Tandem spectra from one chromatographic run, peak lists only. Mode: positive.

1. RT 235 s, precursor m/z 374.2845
**very strong [>50%]** 374.2852
**medium [5-20%]** 128.9481, 213.1874, 264.2383, 336.3231, 339.3126, 357.2448, 357.2870
**weak [<5%]** 59.0670, 163.0717, 211.9308, 339.2658, 357.3315

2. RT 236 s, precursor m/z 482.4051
**very strong [>50%]** 283.1740, 482.4043
**medium [5-20%]** 133.0868, 465.3760, 465.4364
**weak [<5%]** 89.0631, 223.0674, 283.0539, 421.9752, 422.3072

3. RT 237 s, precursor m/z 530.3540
**very strong [>50%]** 195.0369
**medium [5-20%]** 116.9684, 495.4187, 530.3517
**weak [<5%]** 363.9286, 425.9462

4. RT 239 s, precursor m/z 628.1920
**very strong [>50%]** 355.0703, 371.1010, 628.1953
**strong [20-50%]** 223.0631, 445.1194
**medium [5-20%]** 266.9985, 281.0518, 285.0102, 297.0824, 341.0195, 429.0883, 593.1570
**weak [<5%]** 207.0330, 241.0757, 299.0637, 359.0293, 611.1672

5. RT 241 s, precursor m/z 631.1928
**very strong [>50%]** 372.1030, 373.1001, 374.0987, 631.1920
**strong [20-50%]** 356.0722, 357.0665, 358.0687, 448.1175
**medium [5-20%]** 223.0658, 224.0633, 225.0611, 267.0009, 268.9924, 281.0520, 282.0537, 283.0504, 300.0792, 341.0218, 343.0159, 344.0202, 355.0690, 371.0988, 429.0851, 431.0854, 432.0887, 446.1186, 447.1189, 596.1556

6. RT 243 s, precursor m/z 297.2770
**very strong [>50%]** 149.0230, 247.2462
**strong [20-50%]** 57.0707, 67.0569, 97.1063, 166.0136, 195.0357, 195.9651, 197.0404, 281.0487
**medium [5-20%]** 59.0640, 98.9781, 137.1346, 150.0192, 154.9299, 195.9197, 237.0007, 241.1139

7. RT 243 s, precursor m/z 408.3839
**very strong [>50%]** 149.0228
**strong [20-50%]** 391.2841
**medium [5-20%]** 167.0347, 279.1587, 391.3559, 408.3869
**weak [<5%]** 113.1338, 261.1480

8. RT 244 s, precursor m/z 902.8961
**very strong [>50%]** 885.3627
**strong [20-50%]** 886.3669
**medium [5-20%]** 689.2412, 767.2873, 807.3187
**weak [<5%]** 649.2091

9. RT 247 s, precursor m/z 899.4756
**very strong [>50%]** 891.3627, 891.3873
**strong [20-50%]** 891.4255
**medium [5-20%]** 885.3433
**weak [<5%]** 627.5573

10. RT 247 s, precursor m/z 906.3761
**very strong [>50%]** 889.3802
**strong [20-50%]** 886.3646, 887.3759
**medium [5-20%]** 885.3640, 888.3759
**weak [<5%]** 769.3025, 771.2984, 808.3133, 811.3317

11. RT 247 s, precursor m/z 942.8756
**very strong [>50%]** 552.4118, 904.3398
**strong [20-50%]** 885.3682, 942.8642
**medium [5-20%]** 59.0631, 807.3116, 934.3532
**weak [<5%]** 767.2892, 886.3673, 925.6197

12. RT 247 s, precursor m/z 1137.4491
**very strong [>50%]** 943.4190
**strong [20-50%]** 253.0892, 1137.4481
**medium [5-20%]** 195.0349, 885.3631
**weak [<5%]** 1079.4078

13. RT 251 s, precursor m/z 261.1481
**very strong [>50%]** 98.9763
**strong [20-50%]** 99.9798, 116.9848, 140.0010, 141.0045, 158.9978, 201.0464
**medium [5-20%]** 98.9885, 140.9653, 141.0474, 159.0345, 160.0000, 160.0381, 177.0546, 178.0437, 180.9772, 193.0334, 200.0551, 201.0239, 201.0624, 219.0618
**weak [<5%]** 56.9688, 98.9410, 178.0172, 200.0720, 200.9714, 226.1767, 236.9984

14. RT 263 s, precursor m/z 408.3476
**very strong [>50%]** 149.0227, 391.2846
**strong [20-50%]** 149.0605, 335.2592, 408.3517
**medium [5-20%]** 71.0938, 107.0510, 167.0330, 167.0703, 195.0389, 279.1602, 279.1908, 391.3497
**weak [<5%]** 113.1349, 167.0830, 223.1359, 336.3250, 391.3130

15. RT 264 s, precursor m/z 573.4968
**very strong [>50%]** 573.4997
**medium [5-20%]** 195.0363, 217.0172, 235.0809, 411.0418
**weak [<5%]** 58.0671, 123.1155, 140.1416, 195.0793, 279.0948, 434.3682, 500.4098, 515.3467, 515.4388, 529.2532, 537.2430, 556.4352

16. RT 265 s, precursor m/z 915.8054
**very strong [>50%]** 915.8025
**medium [5-20%]** 59.0625, 413.2675, 503.4570, 577.3145, 811.7050
**weak [<5%]** 128.9548, 238.9900, 239.0086, 411.0519, 412.0376, 435.2541, 504.4628, 517.4781, 577.2639, 577.3436, 811.7443, 855.5352, 855.5579, 871.5248, 898.6415, 899.3735

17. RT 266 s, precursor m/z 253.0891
**very strong [>50%]** 116.9687, 195.0364
**strong [20-50%]** 59.0633
**medium [5-20%]** 134.9798, 253.0902

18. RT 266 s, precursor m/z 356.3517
**very strong [>50%]** 356.3491
**strong [20-50%]** 339.3588
**medium [5-20%]** 135.1210, 253.1414, 339.3328
**weak [<5%]** 57.0728, 79.0636, 161.0975

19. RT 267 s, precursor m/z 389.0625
**very strong [>50%]** 195.0362
**strong [20-50%]** 116.9682
**medium [5-20%]** 371.0547, 389.0645
**weak [<5%]** 134.9797, 152.9884

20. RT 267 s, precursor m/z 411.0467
**very strong [>50%]** 217.0190
**strong [20-50%]** 411.0476

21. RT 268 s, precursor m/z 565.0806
**very strong [>50%]** 371.0552
**strong [20-50%]** 195.0358, 565.0754
**medium [5-20%]** 310.9962, 329.0051
**weak [<5%]** 520.9258

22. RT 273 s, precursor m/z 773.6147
**very strong [>50%]** 436.3075
**medium [5-20%]** 321.3156, 338.3403, 376.2877, 394.3011

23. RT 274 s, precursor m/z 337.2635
**very strong [>50%]** 279.0930
**strong [20-50%]** 59.0609, 143.1187, 216.9519, 295.0382
**medium [5-20%]** 59.0697, 98.9809

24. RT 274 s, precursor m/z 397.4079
**very strong [>50%]** 59.0632
**strong [20-50%]** 338.3421
**medium [5-20%]** 60.0664, 339.3443
**weak [<5%]** 256.9631

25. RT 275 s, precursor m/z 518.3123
**very strong [>50%]** 360.3226, 518.3082
**strong [20-50%]** 180.9788, 445.3887
**medium [5-20%]** 123.1144, 444.3814
**weak [<5%]** 124.1184, 458.2933, 458.3129

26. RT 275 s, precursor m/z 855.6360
**very strong [>50%]** 517.4711, 518.3091, 518.4720
**strong [20-50%]** 360.3266, 855.6352
**medium [5-20%]** 444.3712, 503.4448, 503.4543, 518.3428, 670.4814
**weak [<5%]** 180.9801, 503.4753, 669.4594, 670.4539, 670.5027

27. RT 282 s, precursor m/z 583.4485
**very strong [>50%]** 195.0358, 371.0544, 583.4444
**strong [20-50%]** 389.0649
**medium [5-20%]** 59.0629, 116.9681, 329.0052, 565.0790

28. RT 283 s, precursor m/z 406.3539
**very strong [>50%]** 406.3558
**medium [5-20%]** 123.1179
**weak [<5%]** 57.0738, 69.0471, 81.0741, 84.0793, 149.0237, 223.0622, 281.0506, 369.8069, 371.3349

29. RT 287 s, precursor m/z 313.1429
**very strong [>50%]** 91.0569, 149.0246
**strong [20-50%]** 205.0854
**medium [5-20%]** 208.9890, 222.1223, 226.9886

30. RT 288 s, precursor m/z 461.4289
**very strong [>50%]** 384.3214, 461.4260
**strong [20-50%]** 59.0637, 159.0618
**medium [5-20%]** 160.0753, 195.0349, 338.9762, 426.3628
**weak [<5%]** 234.9295, 383.3217, 398.3569

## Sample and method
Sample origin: Mus musculus
Sample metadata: health: diabetic; method: positive ion mode; genotype: db/db diabetic; material: Sciatic Nerve
Study: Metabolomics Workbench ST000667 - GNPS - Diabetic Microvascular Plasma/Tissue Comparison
